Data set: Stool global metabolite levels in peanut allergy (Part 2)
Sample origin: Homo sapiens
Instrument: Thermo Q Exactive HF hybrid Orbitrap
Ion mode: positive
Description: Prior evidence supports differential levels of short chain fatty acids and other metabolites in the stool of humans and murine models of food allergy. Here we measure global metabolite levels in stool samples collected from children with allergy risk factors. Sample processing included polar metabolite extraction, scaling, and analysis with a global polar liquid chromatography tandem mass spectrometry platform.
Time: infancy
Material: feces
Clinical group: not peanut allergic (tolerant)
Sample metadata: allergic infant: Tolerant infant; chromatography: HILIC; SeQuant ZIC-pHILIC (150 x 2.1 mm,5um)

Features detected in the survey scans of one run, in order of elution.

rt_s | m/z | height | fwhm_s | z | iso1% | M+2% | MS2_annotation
322 | 124.0649 | 5.6e5 | 7 | - | - | - |
323 | 253.0645 | 5.8e5 | 22 | - | - | - |
324 | 206.0847 | 8.6e6 | 18 | 1 | 3 | - |
325 | 121.0513 | 8.2e5 | 15 | 1 | 6 | - |
325 | 124.0151 | 6.5e5 | 10 | - | - | - |
332 | 124.0397 | 1.2e8 | 27 | 1 | 8 | - |
333 | 229.1550 | 4.0e6 | 43 | - | - | - |
333 | 192.0659 | 8.3e5 | 25 | 1 | 10 | - |
334 | 240.0869 | 1.0e6 | 21 | 1 | 7 | - | C11H14NO5+
336 | 168.0660 | 6.5e5 | 20 | 1 | 8 | - |
336 | 124.0650 | 5.4e5 | 9 | - | - | - |
340 | 113.0714 | 7.5e6 | 18 | - | - | - |
340 | 313.0854 | 7.5e6 | 22 | 1 | 5 | 1 |
340 | 154.0613 | 4.0e6 | 25 | - | - | - |
346 | 190.1077 | 2.9e6 | 29 | 1 | 3 | - | C8H16NO4+
353 | 135.1020 | 8.1e5 | 92 | - | - | - |
354 | 116.0711 | 1.6e7 | 20 | 1 | 4 | - |
354 | 170.0814 | 4.1e6 | 29 | 1 | 4 | - | C8H12NO3+
355 | 250.0937 | 4.6e6 | 22 | 1 | 3 | - | C10H12N5O3+
355 | 167.0567 | 1.5e6 | 13 | - | - | - |
357 | 134.0814 | 2.4e7 | 20 | 1 | 5 | - |
357 | 146.0814 | 2.8e6 | 34 | - | - | - |
357 | 89.1080 | 7.4e5 | 69 | - | - | - |
357 | 92.0713 | 5.8e5 | 15 | - | - | - |
361 | 189.1236 | 5.2e6 | 46 | 1 | 3 | - |
366 | 235.1808 | 2.2e6 | 63 | - | - | - | C14H23N2O+
366 | 188.0921 | 1.2e6 | 34 | 1 | 5 | - |
366 | 206.1027 | 6.4e5 | 21 | - | - | - |
367 | 158.0814 | 8.5e6 | 40 | 1 | 3 | - |
367 | 160.0970 | 6.7e6 | 29 | - | - | - |
367 | 128.0710 | 2.0e6 | 32 | 1 | 3 | 6 |
367 | 209.0649 | 9.1e5 | 14 | 1 | 4 | - |
367 | 298.1130 | 7.0e5 | 29 | 1 | 9 | - |
367 | 153.0663 | 5.8e5 | 26 | - | - | - |
369 | 289.0841 | 5.5e5 | 21 | 1 | 10 | - |
371 | 272.0588 | 1.4e7 | 22 | 1 | 4 | 1 |
371 | 187.0828 | 4.5e6 | 17 | 1 | 3 | - |
373 | 99.0559 | 1.5e6 | 14 | 1 | 1 | - |
373 | 167.0918 | 8.5e5 | 18 | 1 | 9 | - |
373 | 289.0861 | 5.7e5 | 22 | 1 | 9 | - |
376 | 298.1142 | 5.6e5 | 21 | 1 | 15 | - |
380 | 167.0453 | 1.6e7 | 24 | 1 | 5 | - |
380 | 186.1127 | 8.1e6 | 26 | 1 | 5 | - |
380 | 260.1607 | 1.1e6 | 19 | 1 | 9 | - | C11H22N3O4+
380 | 202.1077 | 7.7e5 | 19 | 1 | 7 | - |
380 | 150.1129 | 7.5e5 | 11 | - | - | - |
382 | 242.1000 | 1.2e7 | 26 | 1 | 3 | 1 |
383 | 220.1182 | 1.3e8 | 24 | 1 | 10 | - |
383 | 434.2592 | 6.1e5 | 24 | 1 | 23 | - |
385 | 130.0655 | 3.6e6 | 16 | 1 | 3 | - |
385 | 193.0975 | 1.3e6 | 15 | - | - | - | C10H13N2O2+
385 | 434.2554 | 5.7e5 | 33 | 1 | 25 | - |
386 | 176.0710 | 4.2e7 | 17 | 1 | 10 | - |
386 | 215.1394 | 4.2e6 | 15 | - | - | - |
386 | 219.1346 | 2.7e6 | 40 | - | - | - |
386 | 212.1030 | 8.7e5 | 16 | 1 | 7 | - |
386 | 142.0616 | 5.3e5 | 15 | - | - | - |
388 | 171.0766 | 1.2e7 | 22 | 1 | 4 | 1 |
389 | 130.0867 | 7.9e5 | 13 | - | - | - |
389 | 144.0660 | 6.0e5 | 22 | - | - | - |
390 | 176.0917 | 2.8e7 | 19 | 1 | 5 | - |
390 | 148.0971 | 1.8e6 | 13 | 1 | 5 | - |
392 | 222.0972 | 6.7e5 | 7 | - | - | - |
393 | 137.0460 | 7.7e6 | 15 | - | - | - |
393 | 114.0884 | 1.2e6 | 9 | - | - | - |
395 | 114.0441 | 8.0e5 | 4 | - | - | - |
396 | 114.0454 | 8.4e5 | 6 | - | - | - |
399 | 166.0726 | 1.9e7 | 20 | 1 | 3 | 1 |
399 | 146.0813 | 1.6e7 | 21 | 1 | 3 | - |
399 | 86.0607 | 5.7e6 | 21 | 1 | 3 | - |
399 | 114.0442 | 1.3e6 | 7 | 1 | 6 | - |
399 | 279.1302 | 8.6e5 | 14 | 1 | 11 | - |
399 | 240.0859 | 5.8e5 | 12 | - | - | - |
399 | 851.2643 | 5.7e5 | 20 | 1 | 38 | 14 |
401 | 206.0849 | 4.2e6 | 12 | 1 | 4 | - |
401 | 115.0637 | 2.6e6 | 17 | 1 | 3 | - |
401 | 114.0895 | 1.2e6 | 6 | 1 | 8 | - |
403 | 114.0666 | 2.8e8 | 20 | 1 | 5 | - |
403 | 227.1252 | 1.5e7 | 13 | 1 | 2 | - |
403 | 279.1320 | 9.1e5 | 14 | - | - | - |
403 | 438.1316 | 6.9e5 | 31 | - | - | - |
404 | 528.2065 | 6.8e5 | 17 | 1 | 25 | 5 |
404 | 339.1424 | 6.7e5 | 14 | 1 | 12 | - |
404 | 528.2017 | 6.3e5 | 17 | 1 | 26 | 5 |
404 | 339.1397 | 6.0e5 | 16 | 1 | 13 | - |
406 | 222.0974 | 1.7e6 | 19 | 1 | 7 | - |
408 | 437.1267 | 9.7e6 | 29 | 1 | 9 | 2 |
408 | 397.1332 | 2.7e6 | 20 | 1 | 10 | 3 | C15H25O12+
408 | 680.2253 | 1.8e6 | 33 | 1 | 28 | 9 | C24H42NO21+
408 | 187.0605 | 1.3e6 | 26 | - | - | - |
409 | 432.1715 | 4.3e7 | 25 | 1 | 7 | 1 |
409 | 141.0660 | 5.9e6 | 19 | - | - | - |
409 | 226.0825 | 5.9e6 | 17 | 1 | 5 | - |
409 | 143.0819 | 1.5e6 | 14 | 1 | 4 | - |
412 | 132.0658 | 1.3e7 | 22 | 1 | 2 | - |
414 | 114.0561 | 5.1e6 | 20 | - | - | - |
414 | 506.2063 | 5.4e5 | 30 | 1 | 30 | - |
415 | 580.2223 | 7.1e5 | 17 | 1 | 27 | - |
418 | 166.0505 | 3.9e6 | 19 | 1 | 4 | - |
418 | 162.0765 | 1.3e6 | 22 | - | - | - |
418 | 580.2264 | 6.8e5 | 20 | 1 | 29 | 9 |
418 | 149.0238 | 5.4e5 | 20 | - | - | - |
420 | 115.0871 | 1.5e6 | 11 | - | - | - |
420 | 292.1016 | 6.3e5 | 26 | - | - | - |
423 | 166.0865 | 6.5e7 | 19 | - | - | - |
423 | 120.0812 | 9.3e6 | 17 | 1 | 3 | - |
423 | 164.0744 | 7.9e5 | 17 | 1 | 8 | - |
424 | 167.0913 | 4.3e7 | 22 | 1 | 4 | 1 |
424 | 176.1137 | 2.8e7 | 19 | - | - | - |
424 | 189.0737 | 4.3e6 | 20 | 1 | 4 | - |
424 | 129.1050 | 2.4e6 | 12 | - | - | - |
424 | 175.1105 | 1.2e6 | 12 | - | - | - |
424 | 292.1035 | 8.2e5 | 25 | - | - | - |
424 | 332.1691 | 6.1e5 | 15 | 1 | 19 | - |
424 | 507.1888 | 6.0e5 | 17 | 1 | 20 | - |
426 | 184.1182 | 2.5e7 | 20 | 1 | 4 | 1 |
426 | 506.1875 | 3.9e6 | 14 | 1 | 16 | 3 | C21H32NO13+
426 | 516.2165 | 1.2e6 | 16 | - | - | - |
426 | 171.1132 | 7.5e5 | 47 | - | - | - |
427 | 137.0460 | 1.9e7 | 19 | 1 | 2 | - |
427 | 516.2127 | 1.1e6 | 16 | 1 | 12 | - |
427 | 212.1029 | 1.1e6 | 22 | 1 | 8 | - |
432 | 114.0917 | 5.3e5 | 33 | - | - | - |
434 | 151.0427 | 3.1e6 | 21 | - | - | - |
434 | 372.1868 | 1.3e6 | 16 | 1 | 11 | - |
434 | 133.0322 | 5.5e5 | 21 | - | - | - |
437 | 174.0765 | 1.5e6 | 23 | 1 | 7 | - | C7H12NO4+
437 | 262.1653 | 1.1e6 | 18 | 1 | 9 | - | C12H24NO5+
437 | 112.0511 | 9.1e5 | 15 | - | - | - |
439 | 363.0896 | 3.4e7 | 29 | 1 | 7 | 1 |
439 | 203.1029 | 3.2e6 | 16 | 1 | 5 | - |
439 | 287.0761 | 1.6e6 | 18 | 1 | 7 | - |
439 | 358.0111 | 7.9e5 | 27 | 1 | 16 | - |
439 | 312.1292 | 7.4e5 | 18 | 1 | 12 | - |
441 | 358.1347 | 2.6e8 | 29 | 1 | 14 | 2 |
441 | 323.0975 | 3.2e7 | 30 | 1 | 6 | - | C12H19O10+
441 | 203.0553 | 2.7e6 | 22 | 1 | 6 | - |
441 | 703.1912 | 2.5e6 | 24 | 1 | 23 | 8 | C24H40NaO22+
441 | 305.0869 | 1.6e6 | 22 | 1 | 10 | - |
441 | 167.0376 | 1.3e6 | 18 | 1 | 5 | 3 |
441 | 213.0988 | 6.6e5 | 54 | - | - | - |
442 | 185.0448 | 7.7e5 | 19 | - | - | - |
444 | 172.0971 | 3.7e6 | 27 | 1 | 6 | - | C8H14NO3+
444 | 206.1027 | 1.9e6 | 24 | 1 | 6 | - | C8H16NO5+
444 | 341.1084 | 1.2e6 | 21 | 1 | 9 | - |
445 | 698.2358 | 2.1e6 | 24 | - | - | - | C24H44NO22+
445 | 282.1200 | 1.8e6 | 19 | 1 | 12 | - |
445 | 358.2583 | 8.1e5 | 5 | 1 | 16 | - |
446 | 235.1808 | 2.0e6 | 45 | - | - | - | C14H23N2O+
446 | 287.0767 | 1.2e6 | 8 | 1 | 10 | - |
446 | 246.1449 | 6.3e5 | 28 | - | - | - |
450 | 80.0502 | 6.4e6 | 200 | - | - | - |
450 | 479.2196 | 1.3e6 | 13 | 1 | 11 | 2 |
450 | 217.0973 | 6.9e5 | 15 | - | - | - |
452 | 472.2029 | 1.8e7 | 13 | 1 | 8 | 2 |
452 | 213.0873 | 3.3e6 | 16 | 1 | 14 | - |
452 | 158.0816 | 9.6e5 | 21 | - | - | - |
452 | 132.1295 | 6.0e5 | 7 | - | - | - |
454 | 137.0269 | 3.6e7 | 16 | 1 | 3 | 3 |
454 | 119.0166 | 3.4e6 | 14 | 1 | 2 | 3 |
454 | 268.1206 | 8.7e5 | 11 | - | - | - |
456 | 144.1021 | 5.2e6 | 18 | 1 | 3 | - |
456 | 268.1222 | 6.9e5 | 10 | - | - | - |
456 | 138.1161 | 6.6e5 | 15 | - | - | - |
457 | 132.1022 | 1.3e8 | 19 | 1 | 7 | - |
457 | 92.1109 | 2.1e6 | 14 | - | - | - |
457 | 680.2244 | 7.3e5 | 13 | 1 | 32 | - |
460 | 198.0876 | 4.6e6 | 8 | 1 | 4 | - | N-Acetylhistidine, C8H11N3O3 [M+H]+
460 | 132.0750 | 6.3e5 | 6 | - | - | - |
461 | 162.1129 | 8.1e5 | 15 | 1 | 8 | - |
463 | 680.2268 | 7.2e5 | 11 | 1 | 32 | 10 |
463 | 685.1807 | 6.1e5 | 18 | 1 | 31 | 11 |
464 | 130.0502 | 1.2e6 | 10 | - | - | - |
464 | 144.0657 | 6.9e5 | 16 | - | - | - |
464 | 169.0976 | 6.1e5 | 23 | 1 | 14 | - |
465 | 141.0351 | 1.6e6 | 6 | - | - | - |
465 | 328.1588 | 7.5e5 | 16 | 1 | 17 | - |
465 | 144.9824 | 7.4e5 | 25 | - | - | - |
467 | 141.0960 | 1.8e6 | 7 | 1 | 8 | - |
467 | 81.0454 | 8.5e5 | 12 | - | - | - |
467 | 328.1614 | 6.5e5 | 16 | 1 | 12 | - |
467 | 137.0461 | 6.3e5 | 21 | - | - | - |
469 | 141.0660 | 3.6e8 | 14 | 1 | 8 | - |
469 | 123.0556 | 3.6e7 | 14 | 1 | 4 | - |
469 | 95.0610 | 2.1e6 | 12 | - | - | - |
469 | 142.0633 | 1.9e6 | 13 | 1 | 7 | - |
469 | 268.1049 | 6.4e5 | 39 | 1 | 14 | - |
470 | 152.0570 | 1.1e6 | 17 | - | - | - |
471 | 162.0763 | 5.1e6 | 18 | 1 | 4 | - |
471 | 208.0608 | 3.4e6 | 13 | 1 | 4 | - | C10H10NO4+
471 | 141.0965 | 1.5e6 | 10 | 1 | 10 | - |
473 | 80.0502 | 4.9e6 | 24 | - | - | - |
474 | 204.0870 | 8.1e6 | 11 | 1 | 3 | - | C8H14NO5+
474 | 141.0362 | 1.0e6 | 13 | - | - | - |
477 | 191.1031 | 7.3e5 | 11 | - | - | - |
479 | 437.1250 | 9.4e5 | 20 | 1 | 13 | 5 |
479 | 437.1285 | 7.3e5 | 18 | 1 | 16 | 6 |
481 | 139.1193 | 3.4e7 | 17 | - | - | - |
481 | 133.1055 | 8.2e6 | 18 | 1 | 1 | 10 |
481 | 189.0873 | 2.0e6 | 10 | 1 | 3 | - | Aceglutamide, C7H12N2O4 [M+H]+
